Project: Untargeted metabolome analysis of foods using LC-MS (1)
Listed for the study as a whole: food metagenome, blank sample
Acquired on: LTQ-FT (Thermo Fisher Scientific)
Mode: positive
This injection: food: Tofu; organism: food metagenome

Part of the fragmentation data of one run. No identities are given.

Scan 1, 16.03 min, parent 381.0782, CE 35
top [50-100%]: 201.014 / 219.095 | high [15-50%]: 266.745 / 350.975 / 359.304 / 363.131 | mid [4-15%]: 280.277 / 321.228 / 344.899 / 376.727

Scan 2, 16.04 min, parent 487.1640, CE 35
top [50-100%]: 324.866 | mid [4-15%]: 162.192 / 162.902 / 428.229 / 449.331

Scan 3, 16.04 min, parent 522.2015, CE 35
top [50-100%]: 324.677 / 342.882 / 504.832 | high [15-50%]: 458.040 / 486.561 / 503.560 | mid [4-15%]: 325.278 / 375.242 / 432.794 / 462.940

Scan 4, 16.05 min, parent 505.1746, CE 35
top [50-100%]: 402.951 / 487.951 | high [15-50%]: 197.125 / 326.066 / 369.285 / 371.706 / 390.107 / 465.165 | mid [4-15%]: 319.042 / 415.830

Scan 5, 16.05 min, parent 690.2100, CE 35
top [50-100%]: 527.243 | high [15-50%]: 528.305

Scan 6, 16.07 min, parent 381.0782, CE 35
top [50-100%]: 200.978 / 219.075 | high [15-50%]: 126.963 / 362.846 | mid [4-15%]: 239.264 / 264.059 / 333.097 / 334.895 / 339.826 / 353.403

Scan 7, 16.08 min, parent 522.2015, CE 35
top [50-100%]: 324.957 / 342.828 / 504.871 | high [15-50%]: 360.336 | mid [4-15%]: 423.683 / 462.814 / 476.430 / 486.555 / 503.535 / 506.182

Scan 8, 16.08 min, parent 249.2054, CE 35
top [50-100%]: 172.994 / 231.052 | high [15-50%]: 114.939 / 203.077 | mid [4-15%]: 116.853 / 174.963 / 221.082

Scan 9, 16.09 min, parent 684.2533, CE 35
top [50-100%]: 488.908 / 507.047 / 605.381 | high [15-50%]: 326.169 / 355.211 / 573.176 / 606.603 / 620.706 / 633.184 | mid [4-15%]: 342.918

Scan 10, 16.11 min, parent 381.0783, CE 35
top [50-100%]: 200.978 / 218.844 | high [15-50%]: 125.110 / 223.093 / 247.001 / 339.912 / 345.374 / 351.143 / 363.278 | mid [4-15%]: 302.047

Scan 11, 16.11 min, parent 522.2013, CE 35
top [50-100%]: 342.865 | high [15-50%]: 324.959 / 504.023 / 504.975 | mid [4-15%]: 330.172 / 371.241 / 438.105 / 463.040 / 487.290 / 506.486

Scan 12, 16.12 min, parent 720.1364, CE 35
top [50-100%]: 406.923 / 556.907 / 630.446 / 661.046 / 702.006 | high [15-50%]: 408.330 / 438.219 / 558.033 / 575.993 / 601.365

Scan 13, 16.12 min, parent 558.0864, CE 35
top [50-100%]: 438.961 | high [15-50%]: 396.167 / 499.243 | mid [4-15%]: 397.190 / 467.742 / 498.567

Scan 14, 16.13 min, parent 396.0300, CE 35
top [50-100%]: 276.068 / 306.069 | high [15-50%]: 377.991 | mid [4-15%]: 234.051 / 329.934 / 355.415

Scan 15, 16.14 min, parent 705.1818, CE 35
top [50-100%]: 543.198

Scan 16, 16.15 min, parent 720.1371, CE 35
top [50-100%]: 263.757 / 441.958 | high [15-50%]: 684.530

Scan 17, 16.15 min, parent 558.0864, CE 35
top [50-100%]: 439.052 | high [15-50%]: 396.011 / 499.048 | mid [4-15%]: 394.918 / 397.019 / 438.404

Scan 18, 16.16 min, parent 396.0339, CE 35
top [50-100%]: 276.033 / 305.953 | high [15-50%]: 378.045 | mid [4-15%]: 197.028 / 210.837 / 322.081 / 336.026 / 339.283 / 359.915 / 365.809

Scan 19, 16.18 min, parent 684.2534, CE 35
top [50-100%]: 504.850 | high [15-50%]: 486.929 | mid [4-15%]: 324.944 / 341.902 / 464.281 / 566.580 / 608.097 / 643.102 / 660.474 / 668.312

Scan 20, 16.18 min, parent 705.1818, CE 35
top [50-100%]: 543.180

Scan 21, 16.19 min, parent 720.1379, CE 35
top [50-100%]: 292.364 / 599.899 / 631.137 | high [15-50%]: 394.872 / 467.199 / 557.028 / 600.688 / 602.372 / 660.839 | mid [4-15%]: 684.424

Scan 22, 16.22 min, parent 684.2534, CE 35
top [50-100%]: 504.891 | high [15-50%]: 486.698 | mid [4-15%]: 324.824 / 342.866 / 487.507 / 603.216 / 647.839 / 660.747 / 666.324

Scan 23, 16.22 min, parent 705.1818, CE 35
top [50-100%]: 543.253

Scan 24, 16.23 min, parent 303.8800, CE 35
top [50-100%]: 286.098 | high [15-50%]: 262.857 | mid [4-15%]: 286.884

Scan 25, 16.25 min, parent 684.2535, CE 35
top [50-100%]: 487.165 / 504.699 | high [15-50%]: 324.824 / 343.245 / 639.790 | mid [4-15%]: 217.155 / 505.374 / 666.393

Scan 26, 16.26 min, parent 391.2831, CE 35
top [50-100%]: 149.038 / 279.879 | high [15-50%]: 150.065 / 167.052 / 261.856 / 346.724 / 373.708 / 374.702 | mid [4-15%]: 261.139 / 311.069

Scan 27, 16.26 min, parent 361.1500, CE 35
top [50-100%]: 280.062 | high [15-50%]: 325.845 / 343.789 | mid [4-15%]: 162.875 / 198.919 / 271.079 / 289.821 / 307.974

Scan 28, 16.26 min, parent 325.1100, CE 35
top [50-100%]: 268.172 | high [15-50%]: 269.134

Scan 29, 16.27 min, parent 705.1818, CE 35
top [50-100%]: 543.312 / 544.222 / 545.297 | mid [4-15%]: 453.732

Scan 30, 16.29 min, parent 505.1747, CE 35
top [50-100%]: 324.871 / 342.805 / 486.861 | high [15-50%]: 467.295 | mid [4-15%]: 162.880 / 365.241 / 410.203 / 456.799 / 461.276 / 488.144

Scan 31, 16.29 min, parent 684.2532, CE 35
top [50-100%]: 487.147 / 488.243 / 505.920 / 623.176 / 649.974 | high [15-50%]: 505.125 / 560.277

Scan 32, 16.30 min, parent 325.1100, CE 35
top [50-100%]: 268.126 / 269.187 | mid [4-15%]: 162.947 / 307.081

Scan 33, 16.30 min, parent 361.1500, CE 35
top [50-100%]: 280.076 | high [15-50%]: 325.809 | mid [4-15%]: 250.269 / 271.131 / 324.947 / 344.159

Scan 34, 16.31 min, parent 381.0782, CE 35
top [50-100%]: 194.151 / 219.853 / 276.975 / 334.029 / 340.944 / 354.023 / 363.157 | high [15-50%]: 249.163 / 253.245 / 335.756

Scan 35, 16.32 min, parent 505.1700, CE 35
top [50-100%]: 486.785 | high [15-50%]: 324.921 / 342.895 / 375.193 / 450.986 | mid [4-15%]: 329.282 / 423.750 / 428.240

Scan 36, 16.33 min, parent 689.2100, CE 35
top [50-100%]: 527.315

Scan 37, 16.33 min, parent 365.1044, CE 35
top [50-100%]: 185.035 / 202.987 | mid [4-15%]: 283.838

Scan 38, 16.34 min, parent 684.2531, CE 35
top [50-100%]: 505.841 | high [15-50%]: 261.201 / 289.719 | mid [4-15%]: 255.165

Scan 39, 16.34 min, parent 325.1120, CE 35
top [50-100%]: 268.233 / 269.204 | mid [4-15%]: 212.983 / 308.010

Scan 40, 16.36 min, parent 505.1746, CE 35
top [50-100%]: 343.134 | high [15-50%]: 163.032 / 324.831 / 478.367 / 486.725 | mid [4-15%]: 180.941

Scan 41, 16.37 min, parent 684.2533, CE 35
top [50-100%]: 325.809 / 486.823 / 487.870 / 581.282 | high [15-50%]: 649.135

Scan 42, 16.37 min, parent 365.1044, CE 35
top [50-100%]: 185.021 / 203.011

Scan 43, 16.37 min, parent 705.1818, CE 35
top [50-100%]: 543.202 | high [15-50%]: 544.206

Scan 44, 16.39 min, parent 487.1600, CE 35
top [50-100%]: 324.893 | mid [4-15%]: 144.840 / 162.940 / 459.122

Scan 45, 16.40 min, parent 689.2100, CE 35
top [50-100%]: 527.320

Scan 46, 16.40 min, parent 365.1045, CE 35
top [50-100%]: 184.965 / 202.993 | mid [4-15%]: 347.209

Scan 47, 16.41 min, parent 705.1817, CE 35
top [50-100%]: 543.209 | high [15-50%]: 544.202

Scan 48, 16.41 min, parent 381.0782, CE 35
top [50-100%]: 201.932 / 211.063 / 308.239 / 323.199 / 343.665 / 364.284 | high [15-50%]: 184.076 / 253.148 / 265.972 / 359.064

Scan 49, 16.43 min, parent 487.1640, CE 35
top [50-100%]: 324.944 | high [15-50%]: 162.865 | mid [4-15%]: 265.777 / 288.687 / 336.732 / 396.991

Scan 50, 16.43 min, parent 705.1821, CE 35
top [50-100%]: 543.203 | high [15-50%]: 544.191

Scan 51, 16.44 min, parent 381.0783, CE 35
top [50-100%]: 220.096 / 266.064 / 336.373 / 353.094 / 363.744 | high [15-50%]: 200.880 / 219.167 / 262.121 / 290.344 / 317.721

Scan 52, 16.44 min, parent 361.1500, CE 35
top [50-100%]: 280.035 | high [15-50%]: 325.964 | mid [4-15%]: 144.895 / 250.101 / 271.292 / 320.102 / 325.360 / 343.202 / 344.095

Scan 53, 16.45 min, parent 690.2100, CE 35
top [50-100%]: 527.208 / 528.291

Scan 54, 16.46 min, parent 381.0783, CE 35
top [50-100%]: 200.834 / 219.155 / 230.287 / 235.036 | high [15-50%]: 291.218 / 336.116 / 339.883 / 345.073 / 362.439 / 363.375

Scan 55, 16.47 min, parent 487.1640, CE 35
top [50-100%]: 325.088 | high [15-50%]: 162.878 / 397.313 | mid [4-15%]: 144.814 / 201.234 / 252.992

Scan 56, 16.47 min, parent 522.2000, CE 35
top [50-100%]: 342.763 / 504.939 | high [15-50%]: 324.914 / 433.098 | mid [4-15%]: 307.020 / 341.891 / 418.189 / 467.002 / 486.901 / 503.613

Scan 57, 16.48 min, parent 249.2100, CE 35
top [50-100%]: 173.040 / 230.978 | high [15-50%]: 114.985 / 175.001 | mid [4-15%]: 117.014 / 135.012 / 191.194 / 202.908

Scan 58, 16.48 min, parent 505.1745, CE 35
top [50-100%]: 150.087 / 376.733 / 487.535 | high [15-50%]: 325.760 / 431.865

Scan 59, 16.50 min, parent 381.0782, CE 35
top [50-100%]: 200.893 / 335.271 / 348.242 | high [15-50%]: 345.267 | mid [4-15%]: 261.203

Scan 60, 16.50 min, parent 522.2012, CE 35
top [50-100%]: 342.934 | high [15-50%]: 324.844 / 504.375 | mid [4-15%]: 310.319 / 324.157 / 338.125 / 437.931 / 473.754 / 505.094 / 505.915

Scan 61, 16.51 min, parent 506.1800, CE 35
top [50-100%]: 325.138 / 427.151 / 461.846 / 488.103

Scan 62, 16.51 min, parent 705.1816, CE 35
top [50-100%]: 543.238 / 544.363 / 545.328 | mid [4-15%]: 219.183

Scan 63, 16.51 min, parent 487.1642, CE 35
top [50-100%]: 325.913 | high [15-50%]: 162.892 / 194.817 / 309.035 / 325.154 / 412.361 / 452.159 / 470.027 | mid [4-15%]: 396.314 / 457.835

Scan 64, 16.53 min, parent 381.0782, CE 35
top [50-100%]: 201.041 / 219.034 | high [15-50%]: 362.898 | mid [4-15%]: 248.763 / 291.112 / 305.106 / 313.883 / 317.844 / 336.702 / 340.090

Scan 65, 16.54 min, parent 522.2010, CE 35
top [50-100%]: 342.791 / 504.350 | high [15-50%]: 324.685 / 477.135 / 486.812 | mid [4-15%]: 285.884 / 464.027 / 505.069

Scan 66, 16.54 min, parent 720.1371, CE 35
top [50-100%]: 366.109 / 467.198 | high [15-50%]: 557.105 | mid [4-15%]: 275.086

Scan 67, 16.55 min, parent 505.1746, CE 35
top [50-100%]: 487.810 | high [15-50%]: 182.984 / 324.677 / 325.711 / 377.303 / 460.223 / 468.026 / 496.839 | mid [4-15%]: 342.665 / 410.307

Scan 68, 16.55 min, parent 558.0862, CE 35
top [50-100%]: 439.017 | high [15-50%]: 395.912 / 397.315 / 499.038 | mid [4-15%]: 358.773 / 377.244 / 467.827 / 511.811 / 528.162

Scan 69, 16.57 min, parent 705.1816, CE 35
top [50-100%]: 543.211

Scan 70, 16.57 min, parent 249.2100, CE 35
top [50-100%]: 173.010 | high [15-50%]: 114.907 / 231.011 | mid [4-15%]: 116.888 / 174.966 / 203.071

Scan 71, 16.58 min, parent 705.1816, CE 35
top [50-100%]: 545.315 | high [15-50%]: 544.316 | mid [4-15%]: 524.636 / 530.979 / 543.240

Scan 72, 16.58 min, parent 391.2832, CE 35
top [50-100%]: 149.015 / 149.806 / 166.874 / 280.070 / 332.175 / 374.117 / 375.122 | mid [4-15%]: 117.054 / 290.054 / 303.137

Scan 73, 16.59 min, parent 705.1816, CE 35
top [50-100%]: 543.889 | high [15-50%]: 545.147

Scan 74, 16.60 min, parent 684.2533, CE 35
top [50-100%]: 486.828 / 504.868 | high [15-50%]: 496.350 | mid [4-15%]: 428.962

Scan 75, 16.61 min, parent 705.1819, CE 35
top [50-100%]: 543.246

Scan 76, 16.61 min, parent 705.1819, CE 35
top [50-100%]: 545.291 | high [15-50%]: 543.265 / 544.208 / 590.762 | mid [4-15%]: 365.417 / 384.978 / 421.176

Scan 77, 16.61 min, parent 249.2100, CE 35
top [50-100%]: 172.911 | high [15-50%]: 231.024 | mid [4-15%]: 116.852 / 174.981 / 193.093 / 203.015

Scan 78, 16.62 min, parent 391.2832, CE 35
top [50-100%]: 148.973 / 166.920 / 280.127 | high [15-50%]: 149.905 / 167.973 / 261.306 / 278.970 / 301.858 / 354.859 / 374.210

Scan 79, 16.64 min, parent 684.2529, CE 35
top [50-100%]: 486.742 / 505.003 | high [15-50%]: 324.999 / 647.922 | mid [4-15%]: 341.210 / 342.157 / 580.288

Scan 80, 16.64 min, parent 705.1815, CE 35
top [50-100%]: 543.207

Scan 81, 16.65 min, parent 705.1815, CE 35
top [50-100%]: 543.337 / 544.190 / 545.228 | mid [4-15%]: 526.456 / 528.372 / 672.581 / 697.596

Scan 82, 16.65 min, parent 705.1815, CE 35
top [50-100%]: 544.180 / 545.269 | high [15-50%]: 543.060

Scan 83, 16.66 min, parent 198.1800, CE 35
top [50-100%]: 82.965 / 94.977 / 96.873 / 114.004 / 154.034 | high [15-50%]: 92.917 / 106.908 / 110.917 / 121.119 / 156.868

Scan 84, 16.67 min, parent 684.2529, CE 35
top [50-100%]: 486.939 / 504.919 | high [15-50%]: 324.795 | mid [4-15%]: 287.273 / 355.171 / 428.963 / 485.562

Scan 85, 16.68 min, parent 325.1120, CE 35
top [50-100%]: 269.235 | high [15-50%]: 268.134 | mid [4-15%]: 213.026

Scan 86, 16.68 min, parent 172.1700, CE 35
top [50-100%]: 130.934 | high [15-50%]: 154.063 | mid [4-15%]: 84.025 / 89.993 / 112.874 / 142.127 / 144.138 / 155.015

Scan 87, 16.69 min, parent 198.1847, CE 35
top [50-100%]: 82.894 / 96.861 / 106.994 / 154.072 | high [15-50%]: 68.958 / 80.900 / 110.990 / 120.956 / 128.114 / 180.062

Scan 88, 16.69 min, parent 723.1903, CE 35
top [50-100%]: 380.070 / 560.640 / 718.286

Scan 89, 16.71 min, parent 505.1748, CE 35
top [50-100%]: 324.820 / 486.687 | high [15-50%]: 162.946 / 343.314 / 401.111 / 467.288 | mid [4-15%]: 306.868 / 367.030 / 397.308 / 431.143

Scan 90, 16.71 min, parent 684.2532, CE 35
top [50-100%]: 358.699 / 360.744 / 536.592 / 569.002

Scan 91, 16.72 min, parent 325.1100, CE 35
top [50-100%]: 268.186 | high [15-50%]: 269.239

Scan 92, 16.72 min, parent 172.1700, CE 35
top [50-100%]: 130.971 | high [15-50%]: 113.001 / 125.856 / 154.133

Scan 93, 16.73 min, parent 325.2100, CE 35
top [50-100%]: 269.204 | high [15-50%]: 268.279

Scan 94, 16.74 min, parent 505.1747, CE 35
top [50-100%]: 486.884 | high [15-50%]: 324.899 / 342.967 | mid [4-15%]: 306.919 / 371.044 / 389.821 / 407.280 / 467.241 / 473.273 / 484.930

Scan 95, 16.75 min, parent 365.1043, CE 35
top [50-100%]: 184.929 / 202.976

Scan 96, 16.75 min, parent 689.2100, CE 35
top [50-100%]: 527.318 | mid [4-15%]: 509.275

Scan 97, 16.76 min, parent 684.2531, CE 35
top [50-100%]: 424.905 / 488.084 / 505.690 / 536.241 / 580.720 | high [15-50%]: 299.144 / 365.041 / 486.832 / 647.004

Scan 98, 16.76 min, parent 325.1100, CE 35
top [50-100%]: 268.102 / 269.219

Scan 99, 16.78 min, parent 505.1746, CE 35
top [50-100%]: 486.880 | high [15-50%]: 325.021 / 342.925 / 462.916 / 466.982 | mid [4-15%]: 323.181 / 398.923 / 415.005 / 485.722

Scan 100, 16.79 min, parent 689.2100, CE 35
top [50-100%]: 527.304
